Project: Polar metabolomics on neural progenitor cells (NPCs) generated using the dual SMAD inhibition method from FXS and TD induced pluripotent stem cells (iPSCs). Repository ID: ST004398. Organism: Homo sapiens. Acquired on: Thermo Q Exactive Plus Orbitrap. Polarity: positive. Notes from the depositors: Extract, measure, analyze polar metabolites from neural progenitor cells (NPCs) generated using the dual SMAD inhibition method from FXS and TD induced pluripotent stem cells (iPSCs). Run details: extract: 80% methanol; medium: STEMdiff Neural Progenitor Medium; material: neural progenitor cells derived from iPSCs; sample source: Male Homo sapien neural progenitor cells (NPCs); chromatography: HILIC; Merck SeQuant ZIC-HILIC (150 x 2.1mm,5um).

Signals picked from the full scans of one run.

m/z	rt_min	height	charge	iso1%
207.138	12.92	4.1e4	-	-
186.221	12.92	3.8e4	-	-
234.918	12.95	8.4e4	-	-
120.102	12.95	5.6e4	-	-
185.077	12.95	5.0e4	-	-
183.149	12.95	4.6e4	-	-
193.108	12.95	4.1e4	-	-
202.922	12.95	3.7e4	-	-
142.142	12.97	4.2e4	-	-
201.973	12.99	1.6e5	-	-
215.154	12.99	1.6e5	-	-
109.065	12.99	4.2e4	-	-
313.175	12.99	3.6e4	-	-
175.107	13.02	1.6e5	-	-
286.958	13.02	6.4e4	-	-
714.474	13.02	6.3e4	-	-
236.164	13.02	5.4e4	-	-
227.200	13.02	5.1e4	-	-
152.107	13.02	5.0e4	-	-
150.103	13.02	5.0e4	-	-
290.269	13.02	4.3e4	-	-
175.102	13.04	7.3e4	-	-
107.086	13.04	5.0e4	-	-
362.211	13.04	4.5e4	-	-
215.223	13.04	4.1e4	-	-
285.200	13.04	3.7e4	-	-
300.983	13.04	3.6e4	-	-
175.144	13.07	9.1e4	-	-
175.134	13.07	7.1e4	-	-
154.123	13.07	5.2e4	-	-
201.160	13.07	4.6e4	-	-
95.050	13.07	3.7e4	-	-
255.231	13.07	3.6e4	-	-
175.127	13.09	4.6e5	-	-
175.125	13.09	3.6e5	-	-
175.129	13.09	1.8e5	-	-
175.095	13.09	1.8e5	-	-
70.066	13.09	8.5e4	-	-
176.250	13.09	7.0e4	-	-
201.135	13.09	7.0e4	-	-
175.045	13.09	6.4e4	-	-
122.060	13.09	5.5e4	-	-
204.123	13.09	4.2e4	-	-
232.169	13.11	5.4e4	-	-
75.094	13.11	4.8e4	-	-
171.157	13.11	4.7e4	-	-
213.075	13.14	1.5e5	-	-
295.078	13.14	8.6e4	-	-
317.047	13.14	7.7e4	-	-
138.091	13.14	5.5e4	-	-
295.065	13.14	4.8e4	-	-
241.065	13.14	4.7e4	-	-
124.112	13.14	4.6e4	-	-
96.056	13.14	3.8e4	-	-
130.098	13.16	4.5e5	-	-
219.083	13.16	3.8e5	-	-
238.115	13.16	2.8e5	-	-
386.206	13.16	2.1e5	-	-
237.081	13.16	1.6e5	-	-
317.059	13.16	1.3e5	-	-
371.212	13.16	8.8e4	-	-
349.230	13.16	6.7e4	-	-
242.999	13.16	6.4e4	-	-
277.073	13.16	6.3e4	-	-
254.092	13.16	6.3e4	-	-
377.229	13.16	5.9e4	-	-
259.075	13.16	5.7e4	-	-
137.984	13.16	5.1e4	-	-
205.004	13.16	5.0e4	-	-
182.118	13.16	4.7e4	-	-
125.060	13.16	4.3e4	-	-
158.092	13.19	5.5e5	-	-
114.103	13.19	7.6e4	-	-
235.057	13.19	6.6e4	-	-
141.077	13.19	4.0e4	-	-
157.108	13.21	1.0e5	-	-
168.102	13.21	6.8e4	-	-
308.218	13.21	5.8e4	-	-
173.997	13.21	5.5e4	-	-
144.077	13.21	5.5e4	-	-
194.125	13.21	4.5e4	-	-
226.180	13.21	4.3e4	-	-
251.070	13.21	4.3e4	-	-
175.098	13.23	1.9e5	-	-
175.142	13.23	1.7e5	-	-
70.066	13.23	1.1e5	-	-
175.137	13.23	6.5e4	-	-
176.252	13.23	5.9e4	-	-
417.377	13.23	5.5e4	-	-
267.159	13.23	5.0e4	-	-
83.050	13.23	4.4e4	-	-
85.040	13.23	3.5e4	-	-
322.992	13.23	3.5e4	-	-
175.131	13.26	1.2e5	-	-
127.075	13.26	4.5e4	-	-
278.211	13.26	4.5e4	-	-
169.086	13.26	4.1e4	-	-
197.117	13.26	3.7e4	-	-
170.093	13.26	3.5e4	-	-
362.211	13.28	7.7e4	-	-
185.154	13.28	4.8e4	-	-
253.216	13.28	3.9e4	-	-
164.070	13.28	3.3e4	-	-
239.106	13.30	8.4e4	-	-
168.077	13.30	5.6e4	-	-
97.085	13.30	5.3e4	-	-
253.096	13.30	5.2e4	-	-
214.099	13.30	4.6e4	-	-
187.097	13.30	4.1e4	-	-
192.102	13.30	4.0e4	-	-
296.926	13.30	3.2e4	-	-
227.164	13.33	3.0e4	-	-
219.983	13.35	4.9e4	-	-
238.167	13.35	4.7e4	-	-
188.092	13.35	4.6e4	-	-
200.143	13.35	4.4e4	-	-
166.123	13.35	4.1e4	-	-
151.075	13.35	3.8e4	-	-
213.094	13.35	3.3e4	-	-
228.196	13.38	5.3e4	-	-
74.099	13.38	4.7e4	-	-
194.154	13.38	4.4e4	-	-
183.149	13.38	4.2e4	-	-
163.033	13.38	4.1e4	-	-
284.294	13.38	4.0e4	-	-
115.050	13.38	3.5e4	-	-
285.200	13.38	3.5e4	-	-
208.170	13.42	4.6e4	-	-
160.181	13.42	4.2e4	-	-
164.107	13.42	4.0e4	-	-
147.055	13.42	3.9e4	-	-
236.149	13.45	5.8e4	-	-
179.092	13.45	5.1e4	-	-
96.958	13.45	5.0e4	-	-
201.123	13.45	4.9e4	-	-
142.098	13.45	4.3e4	-	-
254.175	13.45	3.9e4	-	-
130.123	13.47	4.7e4	-	-
181.097	13.47	4.3e4	-	-
120.102	13.47	4.0e4	-	-
275.175	13.47	3.5e4	-	-
137.107	13.50	7.2e4	-	-
234.918	13.50	5.7e4	-	-
436.342	13.50	5.1e4	-	-
121.101	13.50	4.4e4	-	-
244.902	13.50	4.1e4	-	-
218.984	13.52	8.2e4	-	-
91.030	13.52	5.4e4	-	-
377.926	13.52	4.5e4	-	-
302.966	13.52	4.0e4	-	-
171.139	13.52	3.9e4	-	-
165.071	13.54	5.2e4	-	-
142.142	13.54	4.7e4	-	-
127.123	13.54	4.1e4	-	-
239.106	13.57	5.6e4	-	-
300.891	13.59	5.5e4	-	-
196.118	13.59	4.0e4	-	-
165.102	13.59	3.8e4	-	-
243.178	13.59	3.5e4	-	-
197.008	13.62	5.7e4	-	-
186.149	13.62	5.3e4	-	-
278.211	13.62	3.8e4	-	-
182.009	13.62	3.7e4	-	-
193.108	13.62	3.5e4	-	-
201.160	13.66	4.1e4	-	-
160.181	13.69	3.9e4	-	-
187.097	13.69	3.7e4	-	-
157.086	13.69	3.6e4	-	-
213.148	13.71	4.9e4	-	-
165.077	13.71	4.1e4	-	-
78.956	13.71	3.9e4	-	-
148.060	13.71	3.6e4	-	-
252.163	13.74	7.4e4	-	-
269.247	13.74	4.5e4	-	-
238.167	13.74	4.0e4	-	-
245.136	13.76	1.1e5	-	-
268.212	13.76	1.1e5	-	-
217.950	13.76	7.9e4	-	-
164.107	13.76	4.5e4	-	-
285.200	13.76	4.3e4	-	-
196.126	13.76	4.1e4	-	-
212.085	13.76	3.8e4	-	-
95.050	13.78	4.6e4	-	-
171.142	13.78	4.2e4	-	-
158.137	13.78	3.6e4	-	-
204.008	13.81	4.0e4	-	-
229.236	13.81	3.8e4	-	-
208.170	13.83	4.4e4	-	-
125.096	13.83	4.3e4	-	-
454.870	13.86	4.8e4	-	-
220.118	13.86	4.7e4	-	-
123.007	13.86	4.2e4	-	-
108.081	13.86	3.7e4	-	-
212.105	13.88	4.1e4	-	-
186.222	13.88	3.9e4	-	-
165.102	13.88	3.4e4	-	-
194.126	13.88	3.1e4	-	-
127.050	13.90	4.9e4	-	-
99.067	13.90	4.6e4	-	-
378.901	13.90	3.5e4	-	-
